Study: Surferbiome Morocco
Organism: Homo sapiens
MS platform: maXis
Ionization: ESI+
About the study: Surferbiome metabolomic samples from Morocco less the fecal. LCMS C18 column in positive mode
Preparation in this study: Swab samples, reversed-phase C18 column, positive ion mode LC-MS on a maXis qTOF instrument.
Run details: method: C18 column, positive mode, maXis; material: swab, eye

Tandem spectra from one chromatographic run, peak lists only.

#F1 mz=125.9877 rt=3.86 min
84.960 100
107.029 43
90.023 42
108.044 34
80.011 34

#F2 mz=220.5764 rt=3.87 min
105.035 100
139.057 51
192.064 50
208.099 50
106.041 44
200.066 41
209.064 40
217.028 39
97.068 38
155.000 32
164.080 32
136.936 29
164.983 28
100.995 27
141.129 10

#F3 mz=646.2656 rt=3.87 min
149.062 100
337.106 56
315.125 47
332.148 25
150.064 20
316.129 19
291.036 16
346.978 15
100.973 13
371.091 13
143.977 13
274.993 13
332.216 13
164.083 12
331.152 12
538.109 12
337.001 12
339.242 12
233.075 12
81.046 11
333.166 11
400.183 11
608.286 11
335.223 11
160.991 11
169.215 11
430.134 11
581.400 11

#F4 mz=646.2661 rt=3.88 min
337.106 100
315.124 91
149.062 86
338.108 36
150.064 30
231.145 22
305.171 22
267.073 21
487.132 21
267.161 20
351.223 20
105.038 19
629.226 19
149.013 19
151.075 19
293.179 19
317.134 19
160.993 18
330.176 18
365.133 18
371.007 18
573.090 17
134.026 16
330.971 16
340.418 16
526.724 16
277.152 16
312.296 16

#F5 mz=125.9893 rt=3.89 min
84.960 100
102.972 51
120.997 37

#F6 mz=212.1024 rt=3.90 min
149.063 100
105.036 34
106.038 26
150.062 15
151.858 13
167.152 13
175.117 13
124.959 13
143.996 12
175.083 12
128.075 11
154.095 11
181.035 11
180.081 10
190.961 10
95.091 10
192.089 10
101.021 10
209.064 10
87.051 9
201.040 9
179.002 9
192.994 6
112.032 5
153.097 4
150.887 3
168.112 3

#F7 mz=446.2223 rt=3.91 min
132.105 100
233.080 99
206.205 56
334.099 47
96.959 44
324.085 44
325.156 44
430.220 43
234.094 41
350.176 40
407.128 35
179.008 34
313.147 34
403.825 33
139.115 32
339.227 32
410.004 32
444.038 32
305.157 31
390.052 31
442.134 31
215.021 30
407.068 30
431.296 30
279.101 27
254.129 27
409.152 27
350.035 26

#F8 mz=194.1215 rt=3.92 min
135.047 100
135.084 100
171.985 98
113.097 97
178.120 93
107.969 66
89.060 64
131.089 64

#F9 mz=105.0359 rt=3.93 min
105.036 100
103.523 57
101.529 56
81.014 41

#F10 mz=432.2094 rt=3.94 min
118.086 100
233.082 85
191.044 50
106.040 48
149.058 48
297.021 46
416.068 45
163.073 43
105.036 42
355.089 41
415.259 37
189.131 35
399.753 35
349.021 34
205.019 33
412.318 31
301.374 29
407.068 29
267.076 28
414.262 28
430.108 28
249.816 25
318.988 23
267.047 22
430.162 18
253.183 12
95.085 5

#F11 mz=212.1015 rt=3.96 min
149.063 100
105.035 39
155.113 14
182.079 12
209.069 12
109.067 11
196.127 11
109.029 11
106.039 11
97.973 10
147.998 10
171.066 10
195.104 10
138.127 10
150.063 8
151.070 8
177.127 8
193.121 8
181.053 7
151.177 3

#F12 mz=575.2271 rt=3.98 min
365.139 100
337.108 98
366.141 49
233.084 30
226.952 28
264.135 27
403.142 26
338.115 25
546.077 22
227.059 19
397.134 19
341.030 19
365.194 19
410.057 19
261.113 18
550.051 17
263.118 16
511.170 16
258.981 16
243.057 15
414.144 15
538.504 15
225.039 15
255.090 15
349.039 15
367.141 15
371.083 15
434.089 15

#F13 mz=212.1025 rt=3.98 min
149.063 100
105.035 97
106.038 43
150.071 35
133.070 30
170.035 29
193.121 26
134.984 25
89.066 25
99.054 25
164.044 20
195.101 17
99.986 17
182.098 17
197.013 17
153.090 16
171.141 8

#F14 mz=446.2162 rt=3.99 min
132.106 100
133.109 48
163.081 43
261.111 43
337.113 42
271.031 41
234.082 39
105.040 38
190.135 36
339.216 35
313.182 34
408.059 34
391.038 33
197.019 33
363.044 33
407.058 33
432.064 32
86.097 32
244.062 31
342.964 31
409.060 31
86.110 30
437.083 30
303.022 30
317.212 30
130.155 29
233.086 29
361.889 29

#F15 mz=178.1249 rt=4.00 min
178.122 100
169.075 28
147.051 26
136.074 23
161.064 22
137.976 15
101.948 14
81.014 13
119.053 11
154.031 6

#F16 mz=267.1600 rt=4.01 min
171.042 100
123.086 96
167.001 88
109.104 74
185.158 71
197.013 67
192.017 65
201.934 65
161.097 64
209.115 61
143.072 58
233.117 58
93.074 57
249.066 54
243.020 47
167.042 33
205.116 21

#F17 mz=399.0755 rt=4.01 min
105.035 100
337.110 99
149.058 85
399.075 73
339.128 62
288.211 54
125.030 45
267.057 45
285.064 44
163.083 42
84.080 40
265.140 36
339.223 35
211.063 33
289.840 33
318.970 33
338.113 33
296.230 32
329.060 31
347.203 31
249.047 29
298.928 29
178.997 25
209.078 25
277.036 25
291.039 25
201.173 24
273.110 23

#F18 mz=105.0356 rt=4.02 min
105.035 100
90.023 26
88.024 23
97.029 17

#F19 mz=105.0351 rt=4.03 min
105.036 100
90.020 26
93.045 22

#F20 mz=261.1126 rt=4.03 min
261.115 100
137.097 32
160.998 31
125.096 29
219.062 29
243.159 29
227.173 28
97.066 26
219.939 24
225.066 24
235.042 24
140.113 23
247.090 22
243.088 20
105.032 19
245.141 19
163.111 10
155.076 3
211.026 3

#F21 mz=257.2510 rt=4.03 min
257.249 100
189.046 74
147.114 51
133.084 48
205.045 48
195.054 44
207.065 43
228.151 42
171.037 42
174.124 40
181.158 40
89.064 38
86.104 34
110.103 31
78.064 28
182.001 27
238.225 26
135.119 19
164.080 11
204.837 11

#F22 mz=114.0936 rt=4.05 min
114.093 100
97.068 12

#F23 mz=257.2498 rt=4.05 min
257.246 100
95.083 45
164.080 42
103.075 40
203.108 40
221.114 38
135.114 37
165.087 37
240.137 37
171.178 36
107.085 34
131.107 33
139.120 32
223.176 32
179.000 31
233.946 31
181.133 30
252.847 29
239.130 28
223.138 26
239.168 21
117.107 13
238.253 12
253.290 8

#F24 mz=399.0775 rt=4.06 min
337.108 100
257.091 55
149.063 53
197.127 53
348.108 52
197.010 48
318.112 47
125.132 44
267.053 44
329.169 44
180.009 41
355.025 40
338.118 37
231.139 36
297.171 36
204.061 34
371.129 34
230.038 33
293.046 32
263.076 31
295.047 31
85.053 30
268.068 28
399.074 28
339.227 27
150.065 26
359.244 26
397.174 26

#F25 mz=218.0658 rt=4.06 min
195.051 100
105.035 98
197.016 25
186.095 22
155.106 21
197.044 21
107.042 21
140.080 20
97.109 19
147.082 19
154.046 18
160.994 18
177.037 17
106.045 17
195.015 17
162.092 15
93.072 15
169.039 14
200.103 14
179.001 14
183.178 14
215.025 13
177.008 12
112.135 2

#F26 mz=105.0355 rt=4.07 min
105.036 100
105.070 38
105.188 32
105.131 24

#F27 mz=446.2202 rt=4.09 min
132.101 100
233.085 70
149.061 60
404.381 59
168.048 58
333.024 52
130.083 50
410.053 49
407.061 43
444.327 43
235.042 43
295.091 43
234.077 40
427.207 39
353.084 37
86.095 37
408.058 33
426.320 31
382.131 30
338.096 30
389.079 28
215.029 26
303.029 23
443.322 22
416.904 17
298.894 16
370.746 16
298.039 10

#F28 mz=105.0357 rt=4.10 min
105.037 100
81.037 28

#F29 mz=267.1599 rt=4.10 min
249.153 100
267.157 87
189.035 61
168.102 59
186.923 58
149.056 56
145.103 54
215.026 49
153.090 44
145.062 42
193.077 40
175.004 38
240.091 36
249.188 32
209.075 31
263.079 24
178.027 21

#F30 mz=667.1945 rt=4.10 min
353.084 100
337.106 34
558.006 23
262.087 23
219.132 21
239.082 21
409.164 21
273.126 20
331.061 20
259.193 19
223.090 19
291.110 19
327.210 18
665.358 18
354.079 18
354.112 18
135.121 17
393.053 17
398.947 17
323.141 17
351.205 16
548.026 16
261.071 16
351.124 15
335.182 15
357.167 15
445.241 15
278.189 15

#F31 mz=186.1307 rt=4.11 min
163.121 100
167.070 64
169.093 43
143.105 36
127.096 35
167.026 34
141.002 34
167.119 33
102.092 32
170.052 32
169.121 31
145.113 29
144.080 27
141.098 26
155.037 26
181.037 24
144.997 19
118.128 19
164.118 18
168.881 17
164.154 16
139.941 8

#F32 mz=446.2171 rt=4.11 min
132.102 100
318.023 59
129.103 53
338.199 53
113.004 51
321.026 50
352.136 49
325.020 48
105.036 46
233.085 45
290.093 45
371.079 44
444.331 44
365.153 43
404.245 43
356.018 41
404.013 41
130.083 39
407.328 36
407.063 35
443.276 35
89.060 34
409.059 34
331.039 31
338.107 31
325.999 30
235.079 29
408.051 29

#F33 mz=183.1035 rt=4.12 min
159.970 100
183.105 83
179.106 58
123.046 56
141.943 51
97.967 50
141.964 49
165.085 49
86.097 47
140.955 46
137.132 43
101.948 39
167.109 39
97.066 38
141.924 34
98.973 33
123.084 33
170.056 23
129.958 22
140.059 21
104.060 17

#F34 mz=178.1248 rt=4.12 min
178.125 100
142.099 47
133.075 46
128.988 43
120.053 41
119.055 40
161.079 39
105.070 37
136.075 28
153.940 22
148.097 13
91.054 7

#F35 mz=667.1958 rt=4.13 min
353.081 100
354.086 27
337.109 23
351.122 15
365.134 13
355.283 12
163.077 12
355.076 12
490.310 10
247.936 10
351.175 10
466.293 9
211.138 9
560.568 9
553.999 9
222.085 8
544.045 8
356.090 8
402.963 8
321.147 8
339.112 8
441.779 8
566.604 8
101.063 8
338.107 7
649.866 7
479.585 7
664.040 7

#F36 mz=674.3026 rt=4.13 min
365.139 100
163.077 86
149.061 60
105.037 43
223.159 33
132.102 31
160.127 30
414.768 29
160.993 29
518.228 27
304.148 27
360.175 24
424.975 24
164.081 24
330.125 24
408.055 24
265.144 23
343.158 23
345.938 23
163.050 23
358.197 23
465.538 23
203.004 22
253.053 22
83.084 22
205.914 21
319.191 21
337.110 21

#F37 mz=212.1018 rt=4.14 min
149.062 100
105.036 55
150.066 30
190.001 18
152.950 18
156.896 18
200.091 17
206.951 17
124.056 17
89.058 16
93.070 16
153.009 16
99.989 15
123.046 14
133.091 14
153.048 14
119.087 13
188.066 13

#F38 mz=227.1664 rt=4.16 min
149.059 100
211.096 75
105.034 41
211.124 40
194.122 36
97.070 36
144.993 36
101.950 34
146.117 33
150.063 33
210.160 33
125.112 33
153.095 33
185.133 31
113.000 31
166.087 31
167.137 30
151.080 29
98.087 29
148.121 28
163.078 28
149.134 23
153.139 23
209.150 23
215.032 17
212.014 17
149.182 10

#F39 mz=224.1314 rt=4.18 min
224.129 100
162.059 56
191.134 56
168.112 49
177.053 47
207.140 47
165.049 42
205.128 40
215.023 29
195.134 27
105.068 26
119.092 16
173.914 5
219.786 5

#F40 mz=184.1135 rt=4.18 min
159.980 100
162.977 94
97.972 85
155.074 85
101.055 72
160.989 72
170.056 69
167.106 67
143.920 64
141.970 63
123.078 57
139.113 55
153.051 52
155.108 49
165.090 46
168.102 46
148.957 38
141.091 28
137.106 26
160.064 22

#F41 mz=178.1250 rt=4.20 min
178.124 100
157.058 60
119.050 57
142.092 42
138.048 41
136.077 36
147.087 36
91.056 35
120.055 10
164.962 5

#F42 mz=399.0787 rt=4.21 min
149.062 100
399.078 62
341.093 52
303.188 45
281.211 45
211.095 43
285.027 43
389.091 43
125.099 42
261.059 42
289.106 41
391.113 41
163.076 40
254.133 39
177.013 38
209.119 37
337.105 37
176.974 36
372.087 36
209.075 35
238.173 35
257.152 32
299.156 32
338.109 32
175.109 29
377.058 29
216.033 28
312.208 28

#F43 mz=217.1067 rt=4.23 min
105.036 100
195.051 51
179.006 41
97.066 38
160.997 37
174.959 37
107.093 34
197.041 31
194.915 30
200.176 30
180.009 28
176.110 27
217.105 26
181.126 26
106.043 25
198.024 25
129.020 22
197.008 21
199.111 18

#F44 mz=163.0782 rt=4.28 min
105.037 100
163.081 70
157.021 26

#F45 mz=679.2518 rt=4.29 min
365.139 100
337.106 62
366.143 17
338.110 8
367.147 7
368.145 4
381.910 3
166.023 3
365.038 3
337.161 3
282.910 2
366.107 2
434.096 2
132.086 2
163.074 2
365.199 2
199.153 2
91.058 2
251.254 2
185.082 2
192.155 2
223.138 2
479.054 2
363.142 2
315.120 2
346.970 2
367.245 2
282.305 2

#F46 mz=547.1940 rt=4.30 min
337.106 100
338.109 22
233.081 13
339.100 8
201.015 5
312.071 5
504.978 5
255.227 4
451.952 4
216.054 4
434.076 4
511.179 4
247.743 4
342.162 4
250.023 4
240.023 4
332.959 4
337.195 4
495.336 4
296.014 3
505.952 3
198.038 3
236.951 3
322.998 3
326.092 3
407.055 3
446.992 3
326.067 3

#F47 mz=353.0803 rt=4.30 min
353.082 100
320.054 82
215.029 68
329.154 68
133.107 62
309.177 62
174.037 56
243.178 56
317.198 55
351.212 55
154.945 54
333.206 53
313.203 49
211.101 48
303.063 48
330.053 48
287.034 45
174.011 34
152.098 25
140.087 7
293.864 7

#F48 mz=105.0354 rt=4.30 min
105.034 100
83.516 63
81.519 53
85.383 38
85.126 28
85.429 26
84.783 25
87.830 15

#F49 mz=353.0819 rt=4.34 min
353.084 100
317.219 60
151.099 59
190.130 57
257.069 56
333.013 55
351.214 52
250.023 51
335.281 50
239.946 47
310.861 47
324.687 45
146.993 39
332.057 35
325.203 34
133.097 31
351.122 27
267.050 20
337.194 11

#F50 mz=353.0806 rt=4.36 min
353.078 100
351.215 70
261.062 34
319.220 34
123.084 33
221.035 32
265.843 29
319.102 28
331.211 28
271.061 26
303.185 26
227.063 25
230.065 25
180.012 24
289.248 24
337.231 24
281.101 23
229.047 21
351.182 21
269.172 20
309.076 20
319.024 18
330.060 17
335.215 15
313.094 13
337.176 9
273.008 9
314.326 6

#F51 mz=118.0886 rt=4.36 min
118.088 100
100.066 19
103.109 2
